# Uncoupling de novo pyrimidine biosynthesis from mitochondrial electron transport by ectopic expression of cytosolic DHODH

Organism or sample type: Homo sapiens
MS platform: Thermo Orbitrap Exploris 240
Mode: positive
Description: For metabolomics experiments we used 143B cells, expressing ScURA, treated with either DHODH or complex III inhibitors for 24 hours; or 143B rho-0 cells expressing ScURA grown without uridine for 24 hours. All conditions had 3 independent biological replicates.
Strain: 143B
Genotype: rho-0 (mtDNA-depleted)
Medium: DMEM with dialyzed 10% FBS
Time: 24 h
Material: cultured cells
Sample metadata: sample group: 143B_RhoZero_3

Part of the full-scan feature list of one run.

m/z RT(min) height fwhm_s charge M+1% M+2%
659.594 10.05 9.9e4 22 - - -
212.090 10.05 7.3e4 13 - - -
777.264 10.05 6.8e4 9 - - -
290.978 10.05 6.4e4 12 - - -
215.016 10.05 6.0e4 10 - - -
769.243 10.07 9.5e4 10 - - -
744.681 10.07 7.6e4 25 - - -
289.981 10.08 2.3e5 12 - - -
780.157 10.08 9.1e4 14 - - -
291.976 10.08 8.9e4 13 - - -
713.475 10.08 6.9e4 10 - - -
311.963 10.08 6.0e4 10 - - -
387.958 10.08 5.9e4 9 - - -
845.371 10.08 5.7e4 15 - - -
331.008 10.08 5.7e4 10 - - -
744.954 10.08 5.6e4 17 - - -
711.224 10.08 5.4e4 18 - - -
780.066 10.10 1.3e5 11 - - -
236.998 10.10 1.3e5 11 - - -
713.308 10.10 6.3e4 8 - - -
262.907 10.11 4.4e5 13 - - -
382.866 10.11 1.3e5 8 - - -
705.474 10.11 7.1e4 11 - - -
705.223 10.14 9.4e4 23 - - -
705.307 10.14 7.7e4 9 - - -
213.095 10.14 5.6e4 16 - - -
739.762 10.16 5.5e4 13 - - -
606.085 10.18 3.4e5 9 1 21 -
628.067 10.18 1.3e5 9 - - -
709.972 10.19 7.5e4 29 - - -
384.967 10.19 6.6e4 11 - - -
483.992 10.21 8.5e4 10 - - -
777.264 10.21 7.0e4 21 - - -
194.085 10.22 1.0e6 6 - - -
362.985 10.22 1.1e5 16 - - -
212.090 10.22 8.2e4 14 - - -
612.767 10.22 5.9e4 9 - - -
341.003 10.24 1.8e5 10 - - -
369.250 10.26 7.3e5 13 1 21 -
769.152 10.26 7.9e4 10 - - -
710.056 10.26 6.6e4 10 - - -
789.078 10.26 5.9e4 9 - - -
146.165 10.27 1.0e6 4 - - -
128.954 10.27 5.9e5 4 - - -
185.128 10.27 3.3e5 13 2 21 -
186.912 10.27 2.5e5 4 - - -
156.991 10.27 1.5e5 281 - - -
158.165 10.27 1.3e5 39 - - -
62.982 10.27 1.3e5 4 - - -
189.160 10.29 8.0e5 11 1 10 -
705.390 10.29 1.1e5 4 - - -
705.140 10.29 8.3e4 24 - - -
539.163 10.30 9.3e4 8 - - -
768.969 10.30 6.2e4 9 - - -
351.151 10.32 8.8e5 7 1 15 -
263.087 10.32 7.7e5 8 1 11 -
633.161 10.32 4.4e5 6 1 21 -
344.049 10.32 2.8e5 7 - - -
148.060 10.32 1.9e5 8 - - -
611.179 10.32 1.6e5 6 - - -
164.128 10.32 1.2e5 16 - - -
526.021 10.32 1.1e5 9 - - -
409.157 10.32 9.6e4 7 - - -
179.128 10.32 8.1e4 13 - - -
289.067 10.32 7.4e4 7 - - -
769.061 10.32 7.0e4 9 - - -
820.480 10.32 6.3e4 4 - - -
448.024 10.32 6.3e4 10 - - -
655.144 10.32 6.2e4 7 - - -
715.395 10.32 6.1e4 5 - - -
307.090 10.32 5.9e4 7 - - -
350.057 10.33 3.4e5 9 1 14 -
448.034 10.33 2.3e5 10 1 16 -
504.039 10.33 1.4e5 7 - - -
464.082 10.33 1.2e5 9 - - -
372.039 10.33 1.1e5 9 - - -
470.016 10.33 1.0e5 9 - - -
288.083 10.33 9.1e4 7 - - -
769.335 10.33 7.7e4 21 - - -
709.723 10.33 5.9e4 17 - - -
212.099 10.35 1.4e5 6 1 21 -
357.250 10.36 1.2e5 14 - - -
739.574 10.36 5.5e4 8 - - -
424.102 10.40 4.2e5 8 1 16 -
446.084 10.40 1.4e5 9 - - -
777.033 10.40 7.1e4 13 - - -
705.307 10.41 7.6e4 13 - - -
777.187 10.43 5.4e4 4 - - -
156.981 10.44 6.8e4 159 - - -
857.871 10.44 6.8e4 7 - - -
217.950 10.46 9.0e4 62 - - -
705.056 10.47 6.9e4 29 - - -
739.699 10.49 5.7e4 24 - - -
128.954 10.51 3.5e5 6 - - -
243.158 10.51 2.8e5 14 2 27 -
186.912 10.51 2.1e5 4 - - -
226.904 10.51 1.2e5 4 - - -
234.918 10.51 1.2e5 5 - - -
284.889 10.51 1.0e5 8 - - -
89.107 10.51 8.9e4 25 - - -
168.946 10.51 8.4e4 6 - - -
147.169 10.51 6.7e4 8 - - -
382.866 10.51 5.9e4 11 - - -
298.186 10.52 7.3e4 181 - - -
74.097 10.54 8.7e4 6 - - -
133.097 10.57 3.9e5 11 - - -
739.637 10.57 1.2e5 7 - - -
788.946 10.57 6.7e4 5 - - -
212.102 10.57 6.4e4 39 - - -
617.823 10.57 6.3e4 20 - - -
115.087 10.57 6.3e4 21 - - -
116.071 10.59 1.8e5 15 - - -
739.762 10.59 7.2e4 23 - - -
780.158 10.59 5.6e4 8 - - -
603.024 10.60 3.0e5 10 1 17 -
625.006 10.60 1.2e5 10 - - -
422.036 10.60 7.5e4 10 - - -
194.085 10.63 1.1e6 35 - - -
598.069 10.63 4.9e5 10 1 20 -
567.962 10.63 2.6e5 13 1 12 -
405.010 10.63 2.6e5 10 1 11 -
581.042 10.63 8.2e4 9 - - -
777.110 10.63 6.5e4 7 - - -
788.878 10.63 6.2e4 12 - - -
545.980 10.65 7.2e5 12 1 12 -
563.978 10.65 2.7e5 11 1 27 16
545.968 10.65 1.8e5 13 1 20 -
561.944 10.65 1.6e5 12 - - -
699.963 10.65 1.1e5 11 - - -
562.994 10.65 9.1e4 12 - - -
585.960 10.65 8.2e4 12 - - -
596.945 10.65 8.1e4 10 1 52 43
583.926 10.65 7.9e4 11 - - -
643.944 10.65 7.6e4 12 - - -
567.949 10.65 7.3e4 13 - - -
589.944 10.65 7.3e4 13 - - -
581.005 10.65 5.5e4 10 - - -
721.947 10.66 7.7e4 12 - - -
569.056 10.66 5.5e4 13 - - -
841.785 10.68 9.8e4 17 - - -
144.102 10.68 6.6e4 15 - - -
212.089 10.68 6.4e4 14 - - -
139.018 10.69 1.2e5 301 - - -
704.973 10.71 5.5e4 6 - - -
161.128 10.73 5.3e5 12 1 8 -
788.811 10.74 6.0e4 11 - - -
197.121 10.76 1.8e5 15 - - -
162.929 10.76 5.4e4 46 - - -
739.699 10.77 6.1e4 8 - - -
820.385 10.82 5.5e4 14 - - -
176.971 10.90 8.9e5 33 - - -
146.165 10.90 3.7e5 20 - - -
115.964 10.90 8.2e4 247 - - -
253.023 10.91 8.7e4 60 - - -
164.930 10.95 5.2e5 6 - - -
186.912 10.95 4.3e5 4 - - -
234.918 10.95 3.1e5 5 - - -
284.889 10.95 2.1e5 4 - - -
340.894 10.95 2.1e5 36 - - -
362.876 10.95 1.5e5 13 - - -
264.899 10.95 1.3e5 21 - - -
340.884 10.95 7.6e4 6 - - -
460.853 10.95 7.0e4 8 - - -
384.858 10.95 6.6e4 3 - - -
202.922 10.95 6.6e4 44 - - -
176.971 10.96 1.1e6 4 - - -
706.226 11.01 7.7e4 7 - - -
212.090 11.01 5.6e4 15 - - -
788.945 11.01 5.6e4 11 - - -
359.926 11.02 6.2e4 27 - - -
110.071 11.04 2.0e5 66 - - -
198.953 11.07 9.7e5 18 - - -
318.912 11.07 1.2e5 37 - - -
96.957 11.07 6.3e4 63 - - -
254.160 11.09 8.9e4 377 - - -
842.036 11.09 8.3e4 15 - - -
97.991 11.10 1.9e5 303 - - -
487.214 11.10 1.2e5 10 - - -
841.952 11.13 8.7e4 10 - - -
337.944 11.13 7.0e4 69 - - -
783.049 11.13 6.0e4 10 - - -
123.040 11.15 1.8e5 284 - - -
325.161 11.15 6.1e4 11 - - -
353.922 11.15 6.0e4 33 - - -
137.074 11.17 2.2e5 11 - - -
137.075 11.17 1.5e5 6 - - -
137.076 11.17 1.0e5 6 - - -
276.931 11.17 8.1e4 118 - - -
777.727 11.17 7.9e4 6 - - -
777.264 11.18 6.7e4 10 - - -
220.935 11.20 9.9e5 49 - - -
138.068 11.20 1.6e5 16 - - -
255.098 11.21 3.3e5 17 - - -
841.618 11.21 6.5e4 11 - - -
194.085 11.23 1.1e6 13 - - -
322.077 11.23 1.9e5 9 - - -
344.059 11.23 6.6e4 7 - - -
367.135 11.23 5.6e4 7 - - -
410.041 11.24 1.2e5 28 - - -
168.123 11.24 9.2e4 376 - - -
